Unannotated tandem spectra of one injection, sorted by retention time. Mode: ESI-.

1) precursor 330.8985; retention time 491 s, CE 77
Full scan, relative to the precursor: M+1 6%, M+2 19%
59.014/9999
150.637/6606
77.499/5375

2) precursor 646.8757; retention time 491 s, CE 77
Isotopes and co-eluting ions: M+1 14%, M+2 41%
156.991/9999
594.774/577
223.343/572

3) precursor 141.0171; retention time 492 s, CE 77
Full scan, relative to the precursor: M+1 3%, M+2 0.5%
59.014/9999

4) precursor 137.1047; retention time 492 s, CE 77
137.105/9999
93.035/791
48.584/546
62.667/520
48.187/520
126.239/494
117.833/493
78.600/485
49.673/484
44.217/471
110.555/455
42.814/444

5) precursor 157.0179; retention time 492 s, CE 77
59.014/9999

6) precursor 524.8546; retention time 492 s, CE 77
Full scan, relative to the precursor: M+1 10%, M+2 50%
132.947/9999
485.069/7265
194.127/6733
156.170/5605

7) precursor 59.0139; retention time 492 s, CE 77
59.014/9999
56.637/2822

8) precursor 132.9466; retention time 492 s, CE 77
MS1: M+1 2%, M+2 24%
59.014/9999
47.816/3188
45.792/3061
45.606/2851
63.874/2773
97.409/2717
73.115/2702

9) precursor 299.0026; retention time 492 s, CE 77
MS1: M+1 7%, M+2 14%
59.014/9999
201.026/4604
287.057/1682
50.192/1572
161.431/1511
236.302/1471

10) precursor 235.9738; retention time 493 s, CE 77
59.014/9999
61.092/1186
131.469/1069
57.476/1053
89.246/1008
111.630/965
50.362/936
84.568/923
78.214/887
79.666/873
109.398/830

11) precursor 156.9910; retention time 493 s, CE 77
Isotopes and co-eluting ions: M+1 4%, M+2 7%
59.014/9999

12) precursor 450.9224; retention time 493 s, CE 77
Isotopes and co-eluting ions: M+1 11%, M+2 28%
59.014/9999
156.991/2900
94.418/575
138.177/508
297.379/455
127.494/452
70.386/433
146.366/411
332.528/409

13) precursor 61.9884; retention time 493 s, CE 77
61.988/9999
45.994/781

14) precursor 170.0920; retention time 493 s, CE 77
153.066/9999
170.093/5375
72.009/3488
109.076/1548

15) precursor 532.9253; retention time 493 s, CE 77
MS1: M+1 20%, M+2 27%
141.018/9999
59.014/8080
95.186/3769
104.735/3745
76.505/3723

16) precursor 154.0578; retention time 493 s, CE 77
48.000/9999
103.372/1328

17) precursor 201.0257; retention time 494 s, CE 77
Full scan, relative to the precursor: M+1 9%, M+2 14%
59.014/9999
201.026/857
157.035/628

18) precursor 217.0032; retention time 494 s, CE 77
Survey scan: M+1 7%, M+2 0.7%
59.014/9999
174.993/3237
217.003/1256

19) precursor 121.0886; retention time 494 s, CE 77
121.089/9999
115.540/752
87.582/661
91.943/629
80.729/611
58.682/574

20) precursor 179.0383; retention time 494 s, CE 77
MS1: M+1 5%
134.621/9999
69.996/8973
163.613/8840
41.092/8825

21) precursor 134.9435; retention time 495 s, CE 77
92.026/9999
46.053/6356
93.899/6077
59.014/5962

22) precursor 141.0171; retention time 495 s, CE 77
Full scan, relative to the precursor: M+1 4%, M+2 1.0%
59.014/9999

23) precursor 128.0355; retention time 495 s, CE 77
128.036/9999
125.507/617

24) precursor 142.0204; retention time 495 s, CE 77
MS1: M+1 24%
60.017/9999
59.014/9169
59.787/1599
91.257/1423
60.943/1416

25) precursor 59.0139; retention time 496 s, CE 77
59.014/9999

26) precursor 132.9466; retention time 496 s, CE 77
59.014/9999
82.115/7406

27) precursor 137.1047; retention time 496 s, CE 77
137.105/9999
93.035/501
76.032/482

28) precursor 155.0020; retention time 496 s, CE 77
47.318/9999
50.226/9066
59.285/8998
51.788/8983
46.667/8925
89.633/8495
105.135/8324
62.723/8217

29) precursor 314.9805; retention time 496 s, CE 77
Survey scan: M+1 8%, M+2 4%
59.014/9999
169.215/5156
234.140/4904
217.003/4580

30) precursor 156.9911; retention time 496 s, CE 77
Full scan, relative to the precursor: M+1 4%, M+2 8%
59.014/9999

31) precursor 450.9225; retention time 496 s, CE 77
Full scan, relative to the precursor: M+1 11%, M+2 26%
59.014/9999
156.991/3933
113.715/1913
109.325/1645
93.995/1637
200.450/1560

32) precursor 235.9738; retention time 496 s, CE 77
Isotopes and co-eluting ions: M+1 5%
59.014/9999
68.908/788
104.912/723

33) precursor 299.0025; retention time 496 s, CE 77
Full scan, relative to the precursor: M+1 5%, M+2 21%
59.014/9999
201.027/3322
254.397/2788
66.165/2125
58.515/2116
212.724/2018

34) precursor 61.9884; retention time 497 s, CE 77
61.988/9999
45.994/695

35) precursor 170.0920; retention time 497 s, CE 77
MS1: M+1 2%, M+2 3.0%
153.065/9999
170.093/6860
72.009/6264
41.104/2276
137.716/2270
41.354/2162
129.757/2126
65.762/2077
131.516/2009
51.363/1932

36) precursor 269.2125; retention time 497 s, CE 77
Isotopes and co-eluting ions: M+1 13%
269.213/9999
126.851/2063

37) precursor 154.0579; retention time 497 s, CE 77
47.999/9999
151.373/1255
44.218/1207
95.859/1191
81.646/1120
128.926/1090
43.537/1033

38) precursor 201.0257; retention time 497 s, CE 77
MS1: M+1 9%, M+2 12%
59.014/9999
201.026/865
157.036/800

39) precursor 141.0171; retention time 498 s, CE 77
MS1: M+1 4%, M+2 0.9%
59.014/9999

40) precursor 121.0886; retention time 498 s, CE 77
121.089/9999
78.967/620

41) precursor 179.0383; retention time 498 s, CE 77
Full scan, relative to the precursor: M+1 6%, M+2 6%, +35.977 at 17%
99.133/9999
59.183/9882
91.882/9867
144.883/9833
113.382/9696
152.237/9223

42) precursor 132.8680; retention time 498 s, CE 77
132.868/9999
63.921/661
87.746/646
43.641/599

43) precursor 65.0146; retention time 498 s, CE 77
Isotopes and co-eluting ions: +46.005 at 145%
65.015/9999
44.819/845

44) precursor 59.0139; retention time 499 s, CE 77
59.014/9999

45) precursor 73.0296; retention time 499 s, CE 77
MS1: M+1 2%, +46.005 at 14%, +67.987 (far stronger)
73.030/9999
47.727/934

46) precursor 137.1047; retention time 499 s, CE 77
137.105/9999
93.035/462
51.963/403
74.880/341

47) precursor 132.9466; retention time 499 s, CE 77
59.014/9999
51.913/6777

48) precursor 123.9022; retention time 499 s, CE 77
123.902/9999
65.120/1033
69.750/889
91.815/851
56.416/844
55.748/821
86.711/781

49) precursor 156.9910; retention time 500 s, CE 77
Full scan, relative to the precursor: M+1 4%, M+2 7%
59.014/9999

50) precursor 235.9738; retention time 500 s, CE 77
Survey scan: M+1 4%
59.014/9999
60.602/911
81.340/742
72.068/682

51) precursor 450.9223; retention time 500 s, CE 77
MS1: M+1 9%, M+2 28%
59.014/9999
138.532/2844
98.026/2751
66.795/2636
66.513/2563
195.625/2558
161.786/2478
70.607/2397

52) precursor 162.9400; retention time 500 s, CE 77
61.988/9999
153.122/1599
50.802/1533
51.821/1471
57.405/1346
62.826/1327
62.927/1179

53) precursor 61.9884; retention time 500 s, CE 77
61.988/9999
45.994/571

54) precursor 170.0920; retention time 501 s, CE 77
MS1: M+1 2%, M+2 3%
153.066/9999
170.092/5248
72.009/3288
49.067/1898

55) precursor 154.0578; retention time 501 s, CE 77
48.000/9999
41.591/1365
74.818/1133
47.918/1039
41.611/1022

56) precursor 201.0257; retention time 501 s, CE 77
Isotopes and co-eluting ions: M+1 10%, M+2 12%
59.014/9999
201.026/942
157.036/710
159.016/246

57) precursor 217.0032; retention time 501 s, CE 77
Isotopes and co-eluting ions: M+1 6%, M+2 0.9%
59.014/9999
174.993/2697
217.003/785

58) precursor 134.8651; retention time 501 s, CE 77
134.866/9999
92.026/871
46.001/459

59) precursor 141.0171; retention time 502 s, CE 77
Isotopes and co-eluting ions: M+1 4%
59.014/9999

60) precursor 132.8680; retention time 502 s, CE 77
132.868/9999
55.381/476
102.155/476
49.677/445
59.014/442
106.190/424
46.141/423
90.595/420
94.236/420
52.403/415
85.419/386

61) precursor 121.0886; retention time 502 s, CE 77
121.089/9999
64.032/731
91.887/715
96.058/638

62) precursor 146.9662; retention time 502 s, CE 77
61.988/9999
97.792/722

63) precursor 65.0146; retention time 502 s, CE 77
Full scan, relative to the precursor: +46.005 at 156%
65.015/9999
51.858/716

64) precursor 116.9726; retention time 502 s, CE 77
73.030/9999
59.014/652

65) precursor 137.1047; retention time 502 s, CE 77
137.105/9999
64.026/540
48.000/497

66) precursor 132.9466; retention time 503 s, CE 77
56.190/9999
97.179/9186
40.367/8126

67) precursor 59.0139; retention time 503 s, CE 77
59.014/9999
47.834/3772

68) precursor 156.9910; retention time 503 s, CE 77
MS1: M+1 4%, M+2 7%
59.014/9999

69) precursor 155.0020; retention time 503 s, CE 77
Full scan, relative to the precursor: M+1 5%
85.580/9999
88.587/9505
67.745/8895
44.016/8648
49.951/8247
44.830/7572

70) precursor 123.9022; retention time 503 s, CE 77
123.902/9999
55.171/721
48.513/720
70.541/681
81.610/679
64.744/675
59.676/655

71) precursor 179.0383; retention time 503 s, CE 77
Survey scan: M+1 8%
55.011/9999
50.285/9838
136.698/9784
138.256/9516
112.157/9110
78.680/9062
47.502/8808

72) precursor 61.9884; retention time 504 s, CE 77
61.988/9999
45.994/672

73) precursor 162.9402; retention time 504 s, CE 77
61.989/9999
58.233/777
98.384/742
68.373/688
48.716/668
41.119/640
117.666/582

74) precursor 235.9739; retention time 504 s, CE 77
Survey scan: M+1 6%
59.014/9999
165.063/995
223.909/888
52.027/885
229.030/830

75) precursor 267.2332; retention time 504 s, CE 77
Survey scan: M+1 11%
267.234/9999
233.255/2934

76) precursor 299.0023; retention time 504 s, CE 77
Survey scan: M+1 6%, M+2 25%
59.014/9999
96.621/4885
119.638/3940
50.550/3610
93.820/3398
63.590/3381
150.873/3208

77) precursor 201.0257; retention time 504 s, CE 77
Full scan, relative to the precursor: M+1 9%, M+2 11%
59.014/9999
201.025/903
157.036/694

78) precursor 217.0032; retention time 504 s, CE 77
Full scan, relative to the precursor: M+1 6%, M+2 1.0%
59.014/9999
174.993/2956
217.002/865

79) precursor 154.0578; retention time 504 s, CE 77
48.000/9999
78.989/1422
45.158/1104
137.740/1061
71.157/984
84.466/969
42.639/932
57.938/903

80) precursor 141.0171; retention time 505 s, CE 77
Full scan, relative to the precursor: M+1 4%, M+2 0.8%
59.014/9999

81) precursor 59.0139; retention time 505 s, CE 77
59.014/9999
50.395/3259

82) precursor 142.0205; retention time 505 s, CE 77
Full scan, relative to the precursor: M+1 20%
59.014/9999
60.017/8764
44.031/2092
40.017/1625

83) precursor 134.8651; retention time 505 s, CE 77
134.866/9999
47.673/417
62.964/412
44.156/371
69.634/363
43.503/327

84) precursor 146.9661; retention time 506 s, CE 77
61.988/9999
45.994/410
70.545/228

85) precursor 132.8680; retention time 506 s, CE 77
132.868/9999
51.736/392
41.258/388
68.141/366

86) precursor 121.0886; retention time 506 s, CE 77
121.089/9999
119.343/849
50.427/711
77.958/708
49.392/698

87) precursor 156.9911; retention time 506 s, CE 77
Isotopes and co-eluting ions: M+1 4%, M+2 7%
59.014/9999

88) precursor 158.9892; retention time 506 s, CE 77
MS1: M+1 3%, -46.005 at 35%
59.014/9999
116.928/1599
114.950/1211
66.931/898
155.111/691
121.142/688

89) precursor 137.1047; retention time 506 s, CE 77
137.105/9999
93.035/667
94.981/474
63.001/457
68.089/421

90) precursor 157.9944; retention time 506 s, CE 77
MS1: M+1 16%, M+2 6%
59.014/9999
60.017/8529
57.976/3586
109.021/2588
50.980/2527

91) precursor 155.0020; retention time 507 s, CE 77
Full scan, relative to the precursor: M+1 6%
50.274/9999
112.192/9611
129.754/9525
54.510/9370
149.713/9189
53.395/7958

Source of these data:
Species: Escherichia coli
Instrument: Thermo Orbitrap Exploris 240
Strain: clinical isolate
Treatment: untreated growth control
Time: 0 h
Material: bacterial cell pellet
Dataset: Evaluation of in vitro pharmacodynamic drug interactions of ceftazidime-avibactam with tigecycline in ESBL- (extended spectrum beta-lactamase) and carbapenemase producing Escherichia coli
